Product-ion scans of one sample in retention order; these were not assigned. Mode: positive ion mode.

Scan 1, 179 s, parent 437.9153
[84.0819, 355]
[110.0714, 999]
[120.0801, 377]
[129.1027, 578]
[136.0758, 478]
[207.1271, 368]
[235.1200, 460]

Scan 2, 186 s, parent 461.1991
[129.1006, 12]
[459.1837, 118]
[461.1986, 999]

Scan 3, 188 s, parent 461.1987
[216.1244, 15]
[271.1152, 18]
[459.1844, 461]
[461.1997, 999]

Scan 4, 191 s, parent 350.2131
[81.0714, 46]
[84.0819, 90]
[95.0867, 35]
[99.0462, 131]
[101.0239, 42]
[102.0932, 98]
[115.0410, 48]
[123.1179, 240]
[143.0966, 86]
[145.0519, 577]
[146.0560, 37]
[159.0680, 130]
[162.0782, 34]
[202.1104, 999]
[203.1126, 92]
[216.1258, 238]
[217.1283, 31]
[228.1253, 38]
[242.1467, 30]
[243.1512, 63]
[245.1555, 37]
[324.2196, 71]

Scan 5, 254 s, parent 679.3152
[84.0819, 52]
[110.0705, 74]
[120.0798, 103]
[141.1019, 39]
[225.0964, 38]
[323.1364, 39]
[362.1569, 84]
[677.2972, 52]
[679.3162, 999]

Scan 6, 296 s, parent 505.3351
[265.1043, 222]
[266.1126, 31]
[505.3351, 999]

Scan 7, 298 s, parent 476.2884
[250.1772, 726]
[251.1794, 88]
[474.2720, 48]
[476.2870, 999]

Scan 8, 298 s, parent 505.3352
[250.1798, 125]
[265.1047, 110]
[446.8629, 52]
[505.3348, 999]

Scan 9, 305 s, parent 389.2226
[343.2327, 67]
[387.2094, 108]
[389.2193, 999]

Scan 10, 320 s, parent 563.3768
[184.0736, 425]
[563.3771, 999]

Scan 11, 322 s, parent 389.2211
[389.2200, 999]

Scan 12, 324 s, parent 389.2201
[150.0888, 13]
[389.2204, 999]

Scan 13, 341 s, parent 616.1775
[498.1514, 12]
[543.1473, 7]
[555.1688, 27]
[556.1724, 11]
[557.1635, 332]
[558.1668, 127]
[559.1704, 22]
[614.1819, 70]
[616.1774, 999]

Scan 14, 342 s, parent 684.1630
[437.1925, 609]
[438.1978, 198]
[439.2026, 71]
[498.1470, 55]
[521.1405, 599]
[522.1425, 196]
[535.1534, 43]
[539.1558, 105]
[550.1758, 54]
[579.1502, 83]
[592.1802, 53]
[593.1664, 50]
[594.1703, 428]
[595.1690, 248]
[596.1745, 51]
[612.1848, 178]
[613.1763, 51]
[638.1622, 90]
[654.1772, 100]
[656.1694, 999]
[657.1728, 523]
[658.1728, 115]

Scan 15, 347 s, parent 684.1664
[437.1953, 128]
[498.1554, 65]
[499.1627, 38]
[521.1382, 513]
[522.1430, 212]
[523.1434, 47]
[539.1506, 86]
[540.1526, 75]
[550.1674, 55]
[579.1476, 45]
[592.1729, 50]
[594.1699, 555]
[595.1727, 191]
[612.1854, 96]
[616.1721, 40]
[638.1643, 71]
[654.1741, 87]
[656.1710, 999]
[657.1722, 493]
[658.1776, 95]

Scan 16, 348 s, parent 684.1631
[437.1985, 91]
[498.1494, 66]
[519.1407, 51]
[521.1401, 674]
[522.1447, 274]
[539.1458, 104]
[540.1597, 43]
[579.1501, 90]
[580.1504, 59]
[594.1680, 507]
[595.1724, 232]
[596.1782, 37]
[612.1755, 112]
[613.1887, 89]
[614.1732, 40]
[616.1802, 42]
[638.1538, 90]
[654.1725, 41]
[656.1697, 999]
[657.1722, 513]
[658.1787, 126]

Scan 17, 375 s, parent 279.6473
[86.0973, 182]
[104.1080, 780]
[109.1030, 111]
[112.9914, 340]
[119.0833, 143]
[125.0006, 312]
[131.0011, 390]
[133.0656, 156]
[136.9295, 289]
[139.0307, 118]
[149.0122, 221]
[154.9401, 134]
[162.9480, 128]
[163.0137, 128]
[172.9511, 304]
[180.9553, 306]
[184.0707, 999]
[190.9614, 299]
[198.9691, 416]
[216.9777, 402]
[228.9827, 195]
[240.0997, 113]

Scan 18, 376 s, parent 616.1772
[476.0081, 13]
[498.1635, 14]
[540.0033, 24]
[556.1613, 14]
[557.1625, 311]
[558.1638, 134]
[559.1661, 18]
[572.1450, 20]
[614.1783, 59]
[616.1767, 999]

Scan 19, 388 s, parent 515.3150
[86.0967, 34]
[104.1068, 410]
[105.1086, 29]
[146.9811, 269]
[184.0723, 28]
[211.2035, 19]
[268.2289, 34]
[313.2734, 282]
[314.2756, 28]
[415.2191, 24]
[459.2489, 999]
[460.2508, 157]
[478.3268, 41]

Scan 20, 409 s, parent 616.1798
[146.9798, 61]
[433.2950, 102]
[557.1638, 294]
[557.2902, 65]
[558.1790, 102]
[614.1747, 104]
[616.1779, 999]

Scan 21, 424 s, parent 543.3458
[86.0965, 29]
[104.1070, 302]
[105.1149, 11]
[146.9810, 128]
[164.9885, 16]
[184.0744, 21]
[212.0537, 11]
[240.0986, 14]
[242.1498, 11]
[341.3046, 158]
[342.3066, 22]
[443.2513, 36]
[477.2372, 12]
[487.2803, 999]
[488.2826, 184]
[506.3630, 36]
[507.3666, 14]
[513.8047, 12]
[524.2988, 10]
[543.3470, 11]

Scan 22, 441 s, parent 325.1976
[186.2209, 999]
[187.2253, 186]
[325.1998, 482]

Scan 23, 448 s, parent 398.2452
[124.9998, 25]
[184.0747, 32]
[331.2169, 32]
[337.2036, 53]
[339.2177, 41]
[396.2363, 41]
[398.2441, 999]

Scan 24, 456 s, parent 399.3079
[131.0824, 16]
[184.0714, 20]
[231.0776, 24]
[321.2169, 14]
[331.2210, 21]
[337.2058, 38]
[339.2166, 19]
[399.3076, 999]

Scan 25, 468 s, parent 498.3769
[90.9761, 108]
[158.9646, 150]
[180.9540, 117]
[184.0748, 170]
[198.9684, 243]
[216.9781, 351]
[239.1423, 129]
[258.0421, 105]
[261.1530, 140]
[264.2687, 609]
[265.2722, 93]
[362.2609, 985]
[362.7629, 240]
[363.2651, 98]
[371.2662, 999]
[371.7642, 498]
[372.2697, 148]
[380.2694, 674]
[380.7714, 277]
[436.2092, 117]
[441.2140, 506]
[442.2216, 102]

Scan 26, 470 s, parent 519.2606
[184.0728, 66]
[251.0441, 59]
[307.1057, 107]
[331.2247, 35]
[363.1732, 150]
[364.1734, 45]
[419.2342, 60]
[519.2603, 999]

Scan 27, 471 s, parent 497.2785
[158.9632, 66]
[184.0725, 114]
[198.9683, 65]
[258.0426, 52]
[264.2711, 109]
[322.3474, 54]
[362.2590, 119]
[371.2628, 166]
[441.2197, 218]
[442.2151, 52]
[497.2786, 999]

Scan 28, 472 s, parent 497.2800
[86.0949, 76]
[90.9760, 54]
[158.9626, 53]
[184.0710, 90]
[226.9532, 66]
[258.0411, 80]
[322.3416, 55]
[362.2612, 119]
[380.2696, 60]
[441.2189, 256]
[442.2223, 117]
[497.2787, 999]

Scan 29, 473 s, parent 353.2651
[82.0651, 47]
[86.0958, 107]
[124.9993, 142]
[184.0729, 999]
[185.0778, 79]
[186.0780, 50]
[264.2680, 730]
[265.2696, 97]

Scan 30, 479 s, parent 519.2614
[86.0950, 17]
[184.0730, 173]
[256.0045, 15]
[264.2672, 15]
[293.1444, 14]
[307.1068, 31]
[325.2001, 12]
[337.1663, 15]
[363.1693, 47]
[364.1734, 14]
[379.2516, 13]
[379.7558, 16]
[389.7579, 18]
[419.2419, 17]
[519.2601, 999]

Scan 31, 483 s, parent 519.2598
[184.0729, 539]
[256.0055, 35]
[293.1504, 47]
[307.1078, 81]
[363.1737, 180]
[371.2585, 42]
[379.7496, 35]
[380.2708, 44]
[419.2369, 44]
[519.2603, 999]

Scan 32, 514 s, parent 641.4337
[184.0739, 52]
[283.2623, 108]
[639.3942, 148]
[641.4258, 999]

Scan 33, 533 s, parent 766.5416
[86.0957, 28]
[120.9645, 25]
[146.9815, 166]
[164.0079, 56]
[184.0723, 999]
[185.0759, 67]
[186.0799, 26]
[226.9516, 35]
[561.4807, 33]
[583.4698, 66]
[623.4954, 71]
[624.5010, 32]
[625.5187, 120]
[626.5283, 66]
[627.5349, 157]
[628.5433, 51]
[629.5516, 24]
[707.4778, 101]
[708.4683, 30]
[709.4831, 48]
[764.5186, 58]
[766.5417, 83]

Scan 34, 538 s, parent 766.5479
[86.0943, 68]
[146.9813, 525]
[164.0063, 61]
[164.9901, 47]
[184.0728, 999]
[185.0755, 51]
[279.2672, 48]
[561.4924, 93]
[563.5374, 84]
[583.4684, 134]
[585.4772, 49]
[601.5198, 49]
[623.4997, 59]
[625.5224, 83]
[626.5222, 54]
[627.5339, 134]
[628.5403, 61]
[707.4966, 206]
[708.4941, 123]
[709.5118, 154]
[764.5227, 46]
[766.5500, 315]

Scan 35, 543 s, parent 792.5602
[86.0970, 15]
[95.0856, 24]
[124.9995, 16]
[146.9822, 40]
[184.0725, 999]
[185.0763, 101]
[186.0783, 18]
[265.2539, 17]
[341.3028, 30]
[354.2801, 17]
[604.5371, 13]
[605.5492, 170]
[606.5580, 71]
[607.5596, 15]
[609.4826, 15]
[649.5196, 15]
[651.5356, 258]
[652.5405, 136]
[653.5444, 37]
[655.5617, 45]
[789.6165, 38]
[790.5405, 16]

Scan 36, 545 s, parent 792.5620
[81.0712, 17]
[86.0969, 25]
[124.9982, 16]
[145.0994, 23]
[146.9813, 41]
[164.0089, 17]
[184.0725, 999]
[185.0755, 74]
[265.2562, 16]
[267.2671, 21]
[341.3042, 30]
[604.5410, 20]
[605.5484, 141]
[606.5511, 64]
[649.5095, 18]
[651.5341, 465]
[652.5387, 216]
[653.5439, 62]
[654.5529, 17]
[655.5623, 33]
[789.6138, 44]
[790.5458, 21]

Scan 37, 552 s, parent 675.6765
[83.0867, 58]
[109.0988, 43]
[125.0947, 46]
[142.1219, 69]
[184.0717, 395]
[185.0746, 62]
[219.2094, 43]
[237.2204, 43]
[282.2786, 52]
[303.2997, 117]
[311.2572, 240]
[312.2648, 46]
[321.3123, 198]
[337.1039, 49]
[338.3412, 999]
[339.3477, 190]
[673.7741, 73]

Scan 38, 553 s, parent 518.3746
[249.0664, 33]
[305.1298, 195]
[306.1331, 46]
[361.1927, 999]
[362.1956, 279]
[363.1999, 36]
[417.1857, 15]
[417.2562, 617]
[418.2574, 170]
[419.2613, 29]
[451.3755, 47]
[473.3173, 338]
[474.3223, 101]
[475.3289, 19]

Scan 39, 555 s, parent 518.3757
[249.0654, 25]
[305.1298, 249]
[306.1341, 45]
[361.1924, 999]
[362.1969, 250]
[363.1984, 29]
[417.1947, 26]
[417.2532, 488]
[418.2601, 211]
[451.3735, 25]
[473.2494, 23]
[473.3168, 275]
[474.3199, 94]

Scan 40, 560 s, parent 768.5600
[86.0970, 58]
[109.1006, 31]
[146.9806, 238]
[184.0721, 999]
[185.0750, 55]
[226.9489, 28]
[239.2374, 42]
[561.5197, 30]
[625.5156, 39]
[627.5339, 590]
[628.5387, 292]
[629.5433, 78]
[707.4964, 112]
[708.4979, 81]
[709.5193, 48]
[710.5108, 66]
[711.5033, 33]
[729.5169, 27]
[745.4815, 30]
[765.0076, 31]
[765.5171, 30]
[766.5620, 95]

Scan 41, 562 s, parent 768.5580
[97.1015, 32]
[124.9956, 37]
[146.9818, 266]
[164.0090, 34]
[184.0725, 999]
[185.0773, 76]
[203.1779, 38]
[226.9515, 59]
[339.2923, 33]
[389.3035, 39]
[561.5248, 37]
[625.5144, 39]
[627.5340, 712]
[628.5375, 361]
[629.5401, 113]
[707.4971, 193]
[708.5080, 91]
[709.4997, 72]
[710.5140, 70]
[711.5209, 33]
[765.0117, 38]
[766.5693, 160]

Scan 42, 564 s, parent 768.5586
[86.0966, 70]
[146.9810, 359]
[184.0725, 999]
[185.0753, 63]
[203.1803, 37]
[226.9491, 72]
[239.2382, 39]
[279.2642, 45]
[561.5230, 44]
[586.5221, 51]
[625.5227, 44]
[627.5355, 692]
[628.5394, 334]
[629.5380, 81]
[707.5020, 170]
[708.4985, 69]
[709.5124, 76]
[710.5146, 75]
[711.5264, 38]
[728.5224, 43]
[754.5319, 44]
[766.5690, 167]

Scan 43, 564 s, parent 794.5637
[86.0960, 48]
[146.9807, 251]
[164.0069, 38]
[184.0728, 999]
[185.0789, 73]
[606.5563, 60]
[613.5175, 46]
[621.4847, 51]
[650.5187, 44]
[651.5325, 459]
[652.5386, 201]
[653.5483, 200]
[654.5504, 90]
[655.5636, 94]
[723.4910, 44]
[728.5190, 42]
[733.5042, 41]
[737.5088, 47]
[754.5400, 44]
[782.5683, 56]
[791.5624, 40]
[792.5818, 38]

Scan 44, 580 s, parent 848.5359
[86.0975, 44]
[146.9807, 398]
[164.9934, 43]
[184.0751, 42]
[575.4971, 83]
[576.5142, 48]
[577.5168, 49]
[597.4861, 299]
[598.4944, 132]
[599.5003, 98]
[600.5037, 26]
[721.4815, 330]
[722.4804, 149]
[723.4926, 142]
[724.5085, 57]
[780.4359, 29]
[780.5518, 999]
[781.5523, 471]
[782.5668, 381]
[783.5687, 144]
[784.5750, 51]
[848.5394, 25]

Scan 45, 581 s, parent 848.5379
[86.0968, 67]
[146.9812, 284]
[184.0730, 59]
[226.9506, 25]
[478.3340, 23]
[575.5018, 81]
[577.5104, 25]
[597.4840, 187]
[598.4891, 75]
[599.5013, 93]
[721.4788, 275]
[722.4813, 189]
[723.4951, 85]
[724.5024, 36]
[725.5118, 24]
[780.4423, 25]
[780.5515, 999]
[781.5554, 391]
[782.5670, 368]
[783.5653, 96]
[784.5659, 34]
[845.5613, 28]

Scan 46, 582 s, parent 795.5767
[120.9661, 36]
[146.9818, 292]
[164.0100, 84]
[184.0726, 999]
[185.0770, 54]
[575.5099, 38]
[597.4835, 86]
[621.4915, 38]
[650.5172, 52]
[651.5319, 113]
[652.5333, 42]
[653.5561, 147]
[654.5576, 48]
[655.5590, 50]
[721.4729, 69]
[745.4874, 40]
[755.4980, 51]
[780.5517, 140]
[781.5545, 64]
[782.5638, 55]
[792.5295, 63]
[792.5943, 46]

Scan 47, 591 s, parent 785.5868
[86.0962, 31]
[124.9992, 18]
[146.9814, 235]
[164.9923, 14]
[184.0727, 999]
[185.0754, 52]
[576.5053, 13]
[577.5178, 62]
[578.5231, 23]
[598.4859, 21]
[599.4995, 96]
[600.5022, 53]
[601.5040, 17]
[649.5217, 16]
[722.4802, 13]
[723.4918, 104]
[724.4964, 52]
[725.5032, 21]
[781.5596, 19]
[782.5656, 177]
[783.5694, 98]
[785.5853, 23]

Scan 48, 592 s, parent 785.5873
[86.0972, 22]
[124.9997, 11]
[146.9812, 186]
[164.9930, 11]
[184.0727, 999]
[185.0763, 38]
[577.5180, 52]
[578.5209, 16]
[598.4880, 23]
[599.4984, 89]
[600.5022, 36]
[601.5164, 12]
[649.5143, 11]
[722.4886, 13]
[723.4926, 114]
[724.4922, 44]
[725.5034, 18]
[729.4832, 14]
[781.5485, 17]
[782.5660, 181]
[783.5705, 101]
[785.5831, 31]

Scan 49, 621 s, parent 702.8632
[90.9765, 117]
[158.9631, 232]
[184.0739, 90]
[226.9497, 999]
[227.9561, 95]
[265.9597, 65]
[362.9250, 95]
[699.4926, 53]
[699.9834, 66]

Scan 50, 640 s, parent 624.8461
[90.9758, 41]
[158.9639, 88]
[216.9218, 175]
[218.9183, 35]
[226.9512, 233]
[265.9605, 45]
[413.9773, 31]
[455.9907, 18]
[475.9909, 29]
[477.9890, 33]
[539.9586, 18]
[540.0024, 167]
[558.0132, 17]
[621.4172, 21]
[622.0276, 999]
[622.4272, 24]
[623.0326, 160]

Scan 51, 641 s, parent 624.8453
[90.9772, 33]
[158.9627, 142]
[216.9211, 191]
[218.9239, 68]
[226.9515, 211]
[294.9388, 23]
[352.8943, 33]
[393.9677, 30]
[455.9849, 30]
[477.9874, 33]
[540.0014, 80]
[558.0180, 37]
[622.0276, 999]
[622.4281, 23]
[623.0319, 176]

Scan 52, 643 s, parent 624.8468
[90.9756, 64]
[158.9629, 145]
[200.9552, 29]
[216.9214, 170]
[218.9203, 83]
[226.9503, 394]
[265.9646, 40]
[352.8964, 30]
[477.9884, 54]
[540.0031, 111]
[558.0170, 30]
[621.4144, 29]
[621.9177, 25]
[622.0273, 999]
[623.0291, 163]

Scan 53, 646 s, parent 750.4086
[90.9770, 11]
[105.0702, 12]
[158.9621, 25]
[184.0743, 25]
[216.9227, 37]
[218.9191, 12]
[226.9503, 57]
[344.8601, 11]
[361.2737, 38]
[694.3633, 13]
[709.2418, 25]
[709.2815, 30]
[709.3806, 999]
[710.3839, 475]
[711.1508, 16]
[711.3803, 493]
[712.3864, 157]
[713.3970, 27]
[747.4924, 11]
[750.3999, 20]

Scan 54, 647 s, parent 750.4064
[158.9624, 11]
[216.9186, 24]
[218.9155, 11]
[226.9502, 47]
[361.2732, 28]
[693.3461, 20]
[709.3805, 999]
[710.3827, 478]
[711.2553, 17]
[711.3810, 450]
[712.3828, 170]
[713.3863, 33]
[750.4034, 25]

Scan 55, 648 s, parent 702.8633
[90.9766, 91]
[129.9895, 41]
[158.9633, 213]
[216.9197, 27]
[226.9506, 999]
[265.9633, 69]
[294.9359, 56]
[362.9241, 116]
[430.9129, 83]

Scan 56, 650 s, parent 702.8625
[90.9762, 62]
[129.9858, 60]
[158.9627, 251]
[216.9220, 33]
[226.9501, 999]
[227.9517, 33]
[265.9596, 48]
[294.9380, 64]
[304.9790, 24]
[362.9234, 101]
[363.9280, 22]
[430.9117, 44]
[645.3604, 26]

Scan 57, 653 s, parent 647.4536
[129.9876, 79]
[147.1177, 60]
[158.9621, 93]
[200.9529, 38]
[226.9513, 182]
[239.9608, 44]
[291.1142, 47]
[347.1758, 153]
[403.2369, 62]
[441.2888, 104]
[645.4551, 39]
[645.4937, 41]
[647.4596, 999]

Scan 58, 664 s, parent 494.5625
[90.9756, 356]
[129.9864, 46]
[158.9639, 451]
[226.9487, 220]
[494.5649, 999]

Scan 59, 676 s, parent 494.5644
[90.9764, 358]
[158.9640, 448]
[226.9509, 422]
[492.5563, 44]
[494.5651, 999]

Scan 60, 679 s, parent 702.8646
[90.9769, 49]
[158.9642, 201]
[197.9777, 21]
[226.9099, 24]
[226.9501, 999]
[227.9555, 73]
[265.9600, 81]
[294.9385, 101]
[362.8813, 16]
[362.9245, 168]
[430.9139, 58]
[495.2696, 28]
[551.3261, 36]
[607.3880, 23]
[663.4597, 27]

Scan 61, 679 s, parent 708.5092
[129.9865, 91]
[158.9624, 63]
[197.9754, 44]
[216.9164, 35]
[226.9504, 160]
[265.9610, 129]
[439.1968, 113]
[440.1987, 40]
[495.2641, 627]
[496.2062, 27]
[496.2686, 186]
[497.2724, 69]
[551.3290, 856]
[552.3343, 309]
[553.3306, 93]
[607.3221, 66]
[607.3898, 999]
[608.3937, 420]
[609.3941, 104]
[663.4550, 958]
[664.4565, 544]
[665.4581, 86]

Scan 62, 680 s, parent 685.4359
[226.9505, 6]
[685.4363, 999]

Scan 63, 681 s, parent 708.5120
[129.9876, 21]
[158.9623, 28]
[216.9237, 21]
[226.9494, 66]
[228.9557, 27]
[265.9629, 68]
[439.2019, 92]
[495.2653, 652]
[496.2675, 260]
[497.2682, 49]
[551.3271, 924]
[552.2620, 26]
[552.3315, 341]
[553.3386, 61]
[607.3912, 999]
[608.3936, 490]
[609.4015, 62]
[663.3680, 29]
[663.4523, 932]
[664.4575, 400]
[665.4604, 111]
[708.5139, 18]

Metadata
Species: Mus musculus
Mass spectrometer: impact
Study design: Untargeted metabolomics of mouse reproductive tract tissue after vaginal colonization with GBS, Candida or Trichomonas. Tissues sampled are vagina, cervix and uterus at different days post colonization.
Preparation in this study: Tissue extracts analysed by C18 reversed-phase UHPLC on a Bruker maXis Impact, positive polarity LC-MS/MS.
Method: C18 RP-UHPLC positive maXis Impact
Material: vagina
Keywords: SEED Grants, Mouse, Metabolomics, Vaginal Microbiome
